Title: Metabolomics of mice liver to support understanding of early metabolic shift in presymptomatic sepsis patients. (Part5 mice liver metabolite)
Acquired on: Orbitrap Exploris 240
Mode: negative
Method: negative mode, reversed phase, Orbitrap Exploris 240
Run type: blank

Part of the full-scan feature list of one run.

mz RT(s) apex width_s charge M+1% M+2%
385.163 713 4.4e4 17 - - -
147.939 713 3.8e4 36 - - -
634.760 713 2.6e4 7 - - -
591.762 713 2.5e4 9 - - -
256.921 714 2.8e4 5 - - -
669.749 714 2.8e4 7 - - -
202.929 714 2.5e4 10 - - -
324.908 714 2.5e4 7 - - -
160.893 714 3.8e4 13 - - -
178.949 714 2.6e4 7 - - -
210.867 715 4.1e4 45 - - -
173.876 715 3.8e4 68 - - -
679.704 715 3.0e4 5 - - -
134.988 715 2.5e4 6 - - -
585.819 715 2.5e4 7 - - -
237.959 716 3.7e4 8 - - -
128.871 716 3.1e4 12 - - -
678.796 716 3.1e4 12 - - -
306.908 716 2.9e4 8 - - -
215.862 716 2.9e4 11 - - -
117.000 716 2.8e4 4 - - -
234.932 716 2.6e4 22 - - -
218.868 716 2.6e4 6 - - -
235.827 716 5.0e4 22 - - -
285.853 716 4.7e4 39 - - -
468.816 716 4.4e4 8 - - -
114.949 716 3.9e4 19 - - -
199.851 716 3.4e4 5 - - -
246.908 716 3.1e4 10 - - -
154.974 716 2.7e4 16 - - -
162.934 717 4.8e4 33 - - -
178.961 717 4.3e4 4 - - -
527.808 717 3.6e4 22 - - -
541.824 717 3.4e4 14 - - -
556.720 717 3.0e4 14 - - -
147.942 718 4.3e4 16 - - -
414.851 718 3.8e4 25 - - -
182.902 718 3.7e4 43 - - -
474.781 718 3.6e4 26 - - -
594.838 718 3.6e4 19 - - -
186.934 718 3.5e4 12 - - -
320.834 718 3.3e4 11 - - -
790.697 718 3.2e4 3 - - -
348.839 718 3.0e4 6 - - -
199.894 718 2.7e4 12 - - -
102.942 718 3.7e4 9 - - -
204.974 718 3.6e4 12 - - -
318.798 718 3.1e4 5 - - -
175.962 719 9.5e4 13 - - -
350.858 719 5.5e4 24 - - -
121.923 719 5.2e4 126 - - -
176.949 719 4.6e4 65 - - -
202.929 719 4.4e4 6 - - -
147.935 719 4.0e4 28 - - -
221.843 719 3.4e4 7 - - -
437.814 719 3.3e4 43 - - -
583.811 719 3.3e4 4 - - -
602.765 719 2.7e4 6 - - -
167.923 719 2.7e4 4 - - -
186.114 719 2.5e4 6 - - -
261.881 719 2.4e4 4 - - -
500.784 720 5.6e4 11 - - -
673.742 720 4.8e4 195 - - -
290.890 720 3.5e4 13 - - -
101.981 720 3.1e4 5 - - -
227.887 720 2.6e4 10 - - -
159.887 721 3.5e4 24 - - -
190.923 721 2.6e4 4 - - -
276.896 721 2.6e4 9 - - -
462.878 722 6.9e4 13 - - -
402.851 722 3.0e4 5 - - -
214.880 722 2.9e4 7 - - -
398.887 722 2.7e4 3 - - -
404.954 722 2.6e4 7 - - -
306.859 722 2.6e4 4 - - -
349.867 722 4.1e4 27 - - -
641.777 722 4.0e4 7 - - -
308.863 722 3.8e4 5 - - -
517.779 722 3.2e4 4 - - -
231.871 723 4.0e4 12 - - -
260.902 723 3.7e4 10 - - -
248.922 723 2.9e4 7 - - -
209.929 723 2.6e4 12 - - -
356.130 724 4.7e4 4 - - -
518.831 724 4.7e4 9 - - -
468.816 724 4.0e4 9 - - -
218.868 724 3.5e4 7 - - -
289.895 724 4.9e4 145 - - -
384.874 724 4.0e4 58 - - -
454.134 724 3.2e4 5 - - -
582.881 724 3.2e4 7 - - -
355.850 724 2.9e4 14 - - -
167.924 724 2.5e4 5 - - -
302.874 725 4.2e4 85 - - -
644.851 725 3.4e4 6 - - -
129.933 725 2.8e4 5 - - -
75.009 725 2.7e4 9 - - -
348.839 725 2.6e4 7 - - -
141.868 725 2.4e4 4 - - -
778.711 726 4.8e4 19 - - -
155.897 726 3.5e4 12 - - -
224.909 726 3.5e4 5 - - -
330.899 726 3.5e4 15 - - -
327.906 726 3.2e4 9 - - -
84.991 726 3.1e4 7 - - -
189.940 726 2.9e4 12 - - -
417.848 726 2.6e4 6 - - -
312.836 726 7.6e4 12 - - -
114.949 726 3.7e4 24 - - -
120.908 726 3.3e4 3 - - -
455.786 726 3.2e4 14 - - -
204.974 726 2.9e4 4 - - -
318.798 727 2.9e4 3 - - -
210.916 727 2.9e4 7 - - -
184.890 728 3.9e4 14 - - -
452.923 728 3.9e4 23 - - -
191.937 728 3.4e4 17 - - -
493.819 728 3.2e4 4 - - -
539.825 728 2.8e4 5 - - -
321.872 728 2.7e4 8 - - -
450.843 728 2.5e4 9 - - -
238.858 728 3.3e4 14 - - -
193.997 728 3.1e4 5 - - -
138.899 728 2.7e4 3 - - -
178.961 728 2.7e4 8 - - -
208.977 728 2.4e4 6 - - -
350.858 729 7.1e4 5 - - -
199.851 729 7.0e4 8 - - -
365.884 729 6.4e4 30 - - -
201.867 729 6.2e4 9 - - -
225.799 729 6.0e4 14 - - -
175.962 729 5.9e4 14 - - -
550.800 729 5.6e4 5 - - -
141.913 729 5.4e4 114 - - -
259.872 729 5.3e4 13 - - -
482.811 729 4.6e4 14 - - -
583.810 729 4.5e4 9 - - -
561.865 729 4.4e4 37 - - -
418.846 729 4.1e4 20 - - -
319.890 729 3.9e4 11 - - -
611.717 729 3.4e4 18 - - -
657.718 729 2.9e4 7 - - -
397.138 729 2.8e4 5 - - -
342.825 730 4.4e4 64 - - -
527.808 730 3.8e4 11 - - -
398.887 730 3.6e4 4 - - -
117.000 730 3.3e4 5 - - -
158.893 730 3.0e4 4 - - -
187.889 730 4.3e4 52 - - -
556.720 730 3.5e4 10 - - -
293.179 730 2.8e4 5 - - -
754.740 731 5.2e4 132 - - -
339.807 731 4.3e4 41 - - -
181.907 731 3.7e4 11 - - -
343.893 731 3.6e4 7 - - -
606.038 731 3.4e4 3 - - -
306.908 731 3.2e4 9 - - -
591.762 731 3.0e4 7 - - -
186.114 731 3.0e4 7 - - -
186.853 731 2.6e4 7 - - -
214.880 731 2.5e4 5 - - -
598.855 732 3.9e4 15 - - -
407.879 732 3.5e4 20 - - -
166.994 732 2.9e4 16 - - -
507.876 732 4.4e4 19 - - -
266.896 732 4.3e4 49 - - -
678.796 732 3.2e4 16 - - -
404.954 732 2.7e4 9 - - -
206.855 733 4.5e4 37 - - -
173.876 733 3.9e4 14 - - -
101.981 733 3.4e4 7 - - -
148.939 733 3.2e4 7 - - -
860.678 733 2.5e4 11 - - -
184.890 733 2.5e4 4 - - -
357.922 734 4.9e4 114 - - -
216.870 734 4.6e4 24 - - -
156.895 734 3.7e4 6 - - -
669.750 734 3.4e4 7 - - -
236.879 734 3.2e4 12 - - -
190.923 734 2.9e4 7 - - -
454.135 734 2.8e4 5 - - -
136.892 734 2.6e4 8 - - -
130.984 734 4.3e4 12 - - -
579.812 734 3.5e4 4 - - -
369.877 734 3.2e4 8 - - -
231.871 734 3.2e4 12 - - -
606.789 734 2.7e4 6 - - -
212.921 735 6.4e4 57 - - -
418.846 735 4.3e4 9 - - -
171.947 735 4.2e4 13 - - -
102.942 735 3.1e4 4 - - -
220.945 735 3.1e4 5 - - -
482.811 735 3.1e4 9 - - -
463.890 736 4.1e4 41 - - -
162.934 736 4.0e4 4 - - -
325.907 736 3.3e4 13 - - -
244.884 736 3.2e4 9 - - -
426.103 736 3.1e4 4 - - -
494.815 736 2.9e4 7 - - -
172.893 736 4.1e4 14 - - -
